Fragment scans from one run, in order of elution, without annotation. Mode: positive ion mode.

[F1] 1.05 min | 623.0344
MAIN PEAKS [> 20 %]: 393.9706, 475.9973, 477.9948, 540.0071, 558.0189, 623.0354
OTHER PEAKS [≤ 20 %]: 289.9395, 331.9598, 541.0035

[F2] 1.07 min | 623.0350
MAIN PEAKS [> 20 %]: 475.9942, 477.9911, 540.0113, 558.0187, 623.0327
OTHER PEAKS [≤ 20 %]: 351.9643, 393.9663, 455.9825, 541.0078

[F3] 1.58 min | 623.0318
MAIN PEAKS [> 20 %]: 331.9564, 393.9673, 455.9910, 475.9950, 477.9883, 540.0089, 558.0149, 623.0340
OTHER PEAKS [≤ 20 %]: 541.0017

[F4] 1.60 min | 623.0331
MAIN PEAKS [> 20 %]: 393.9753, 413.9724, 455.9879, 477.9891, 540.0065, 558.0179, 623.0298
OTHER PEAKS [≤ 20 %]: 475.9987

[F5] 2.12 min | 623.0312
MAIN PEAKS [> 20 %]: 475.9944, 540.0118, 558.0284, 623.0361
OTHER PEAKS [≤ 20 %]: 413.9854, 455.9895, 541.0125

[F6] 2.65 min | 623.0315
MAIN PEAKS [> 20 %]: 415.9713, 455.9918, 476.0011, 477.9821, 540.0132, 558.0211, 623.0304

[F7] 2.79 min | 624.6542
MAIN PEAKS [> 20 %]: 540.0047, 622.0289
OTHER PEAKS [≤ 20 %]: 157.0962, 244.1340, 331.9548, 393.9735, 415.9933, 455.9874, 475.9970, 558.0110, 623.0329

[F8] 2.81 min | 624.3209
MAIN PEAKS [> 20 %]: 622.0284
OTHER PEAKS [≤ 20 %]: 155.0792, 331.9498, 393.9720, 455.9832, 475.9981, 477.9933, 540.0062, 558.0161

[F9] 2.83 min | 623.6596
MAIN PEAKS [> 20 %]: 540.0076, 622.0296
OTHER PEAKS [≤ 20 %]: 127.0816, 393.9747, 476.0000, 477.9916, 558.0120

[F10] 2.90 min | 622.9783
MAIN PEAKS [> 20 %]: 70.0604, 155.0789, 244.1302, 351.9613, 393.9714, 477.9869, 540.0005, 558.0186
OTHER PEAKS [≤ 20 %]: 147.0745

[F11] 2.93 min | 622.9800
MAIN PEAKS [> 20 %]: 84.0391, 127.0856, 147.0768, 155.0802, 244.1316, 477.9865, 540.0073, 558.0156

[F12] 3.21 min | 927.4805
MAIN PEAKS [> 20 %]: 244.1284, 923.0147, 924.0144
OTHER PEAKS [≤ 20 %]: 226.1188, 283.1447, 340.1642, 380.2269, 477.2766, 678.9773, 791.0034

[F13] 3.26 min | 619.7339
MAIN PEAKS [> 20 %]: 216.0965, 455.9900, 475.9906, 540.0051, 558.0189

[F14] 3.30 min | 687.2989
MAIN PEAKS [> 20 %]: 133.0572, 136.0726, 248.0872, 249.1595, 277.1550
OTHER PEAKS [≤ 20 %]: 86.0909, 137.0740, 231.0612, 250.1646, 251.1009, 278.1589, 279.0985, 393.1807, 411.1557, 687.3041

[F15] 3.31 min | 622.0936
MAIN PEAKS [> 20 %]: 70.0597, 226.1202, 381.2024, 475.9828, 540.0076, 558.0214

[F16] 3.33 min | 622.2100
MAIN PEAKS [> 20 %]: 70.0591, 169.0957, 226.1200, 331.9595, 413.9759, 475.9985, 540.0062, 541.0020, 558.0123

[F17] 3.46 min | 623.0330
MAIN PEAKS [> 20 %]: 393.9707, 475.9992, 477.9948, 540.0079, 558.0241, 623.0329

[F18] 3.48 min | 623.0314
MAIN PEAKS [> 20 %]: 353.9520, 393.9742, 455.9887, 475.9999, 477.9888, 540.0056, 558.0158

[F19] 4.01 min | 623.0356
MAIN PEAKS [> 20 %]: 289.9443, 413.9821, 540.0131, 558.0171, 623.0349

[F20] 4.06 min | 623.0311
MAIN PEAKS [> 20 %]: 477.9888, 540.0054, 623.0317
OTHER PEAKS [≤ 20 %]: 393.9744

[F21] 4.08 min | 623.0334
MAIN PEAKS [> 20 %]: 393.9612, 415.9691, 475.9902, 477.9910, 540.0061, 558.0184, 623.0313

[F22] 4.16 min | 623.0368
MAIN PEAKS [> 20 %]: 123.0756, 329.9620, 393.9767, 455.9842, 475.9980, 477.9919, 540.0106, 558.0143, 623.0285

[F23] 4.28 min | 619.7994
MAIN PEAKS [> 20 %]: 413.9838, 477.9850, 540.0067, 558.0188

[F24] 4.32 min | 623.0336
MAIN PEAKS [> 20 %]: 136.0761, 393.9690, 455.9927, 540.0015, 623.0306

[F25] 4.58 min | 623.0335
MAIN PEAKS [> 20 %]: 383.0342, 477.9868, 540.0076, 558.0198, 623.0369
OTHER PEAKS [≤ 20 %]: 331.9606, 455.9834

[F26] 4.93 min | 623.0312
MAIN PEAKS [> 20 %]: 311.1421, 323.1460, 393.9694, 475.9985, 540.0073, 558.0068, 623.0393
OTHER PEAKS [≤ 20 %]: 349.9715, 455.9833

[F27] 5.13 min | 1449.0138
MAIN PEAKS [> 20 %]: 438.2375, 535.2901, 632.3450, 729.3979, 730.3986
OTHER PEAKS [≤ 20 %]: 264.1709, 420.2194, 472.2233, 536.2913, 614.3380, 615.3282, 704.3774, 731.3987, 876.4556, 877.4589, 878.4697, 1259.6785

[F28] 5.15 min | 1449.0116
MAIN PEAKS [> 20 %]: 535.2876, 632.3392, 729.3953, 730.3949
OTHER PEAKS [≤ 20 %]: 341.1816, 361.2329, 362.2344, 420.2262, 438.2375, 439.2330, 472.2135, 517.2749, 518.2717, 536.2892, 586.3392, 614.3345, 615.3320, 633.3373, 634.3448, 731.3959, 732.3917, 762.3970, 876.4547, 877.4622, 878.4704, 1144.6077, 1258.9916, 1259.6761

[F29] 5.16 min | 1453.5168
MAIN PEAKS [> 20 %]: 535.2876, 614.3346, 632.3434, 729.3930, 730.3995
OTHER PEAKS [≤ 20 %]: 195.1108, 264.1718, 399.1921, 438.2319, 439.2390, 517.2785, 536.2869, 615.3409, 616.3299, 633.3547, 731.4022, 876.4550, 877.4741

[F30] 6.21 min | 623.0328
MAIN PEAKS [> 20 %]: 121.0570, 123.0405, 197.0797, 267.1306, 477.9862, 540.0039, 541.0170, 558.0159, 623.0288

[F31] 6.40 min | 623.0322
MAIN PEAKS [> 20 %]: 193.0843, 289.9404, 455.9910, 475.9861, 540.0063, 623.0392

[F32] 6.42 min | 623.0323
MAIN PEAKS [> 20 %]: 123.0399, 287.9505, 455.9870, 475.9862, 477.9950, 540.0091, 623.0400

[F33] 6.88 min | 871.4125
MAIN PEAKS [> 20 %]: 437.1949
OTHER PEAKS [≤ 20 %]: 119.0828, 123.0383, 137.0574, 195.0978, 235.1408, 255.1240, 269.1345, 317.0957, 329.1608, 438.1996, 439.2031, 453.1650, 454.1741, 455.1622, 455.2285

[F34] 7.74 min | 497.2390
MAIN PEAKS [> 20 %]: 104.1038, 184.0717
OTHER PEAKS [≤ 20 %]: 86.0912, 123.0360, 124.9948, 137.0534, 181.0845, 185.0708, 209.1186, 237.1093, 251.1229, 253.1418, 258.1121, 279.1234, 313.2836, 478.3275

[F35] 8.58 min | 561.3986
MAIN PEAKS [> 20 %]: 561.3981
OTHER PEAKS [≤ 20 %]: 111.0398, 123.0401, 193.0796, 197.0778, 211.0938

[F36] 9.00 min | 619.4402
MAIN PEAKS [> 20 %]: 619.4456
OTHER PEAKS [≤ 20 %]: 123.0400, 137.0557, 137.0929, 139.0027, 163.0836, 181.0812, 209.0796, 223.0912, 313.1678, 321.1660, 329.1593, 377.2224, 393.9673, 478.0010, 540.0072

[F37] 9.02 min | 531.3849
MAIN PEAKS [> 20 %]: 531.3878
OTHER PEAKS [≤ 20 %]: 195.1014, 197.0733

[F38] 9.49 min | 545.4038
MAIN PEAKS [> 20 %]: 545.4021
OTHER PEAKS [≤ 20 %]: 155.1060, 179.1102, 181.0848, 209.0794

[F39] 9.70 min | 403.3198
MAIN PEAKS [> 20 %]: 403.3205
OTHER PEAKS [≤ 20 %]: 123.0369, 123.0754, 137.0553, 197.0775, 255.1180, 345.2462, 401.2983

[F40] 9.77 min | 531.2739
MAIN PEAKS [> 20 %]: 119.0813
OTHER PEAKS [≤ 20 %]: 120.0852, 123.0368, 123.0768, 133.0638, 135.0767, 169.0796, 181.0867, 209.0769, 255.1183, 263.1254, 263.1636, 269.1316, 283.1151

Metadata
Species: Homo sapiens
Instrument: maXis
Method: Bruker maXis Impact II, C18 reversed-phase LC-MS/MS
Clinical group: cystic fibrosis
Material: sputum
Extract: ethyl acetate and methanol
Project: Longitudinal CF Sputum Samples
Repository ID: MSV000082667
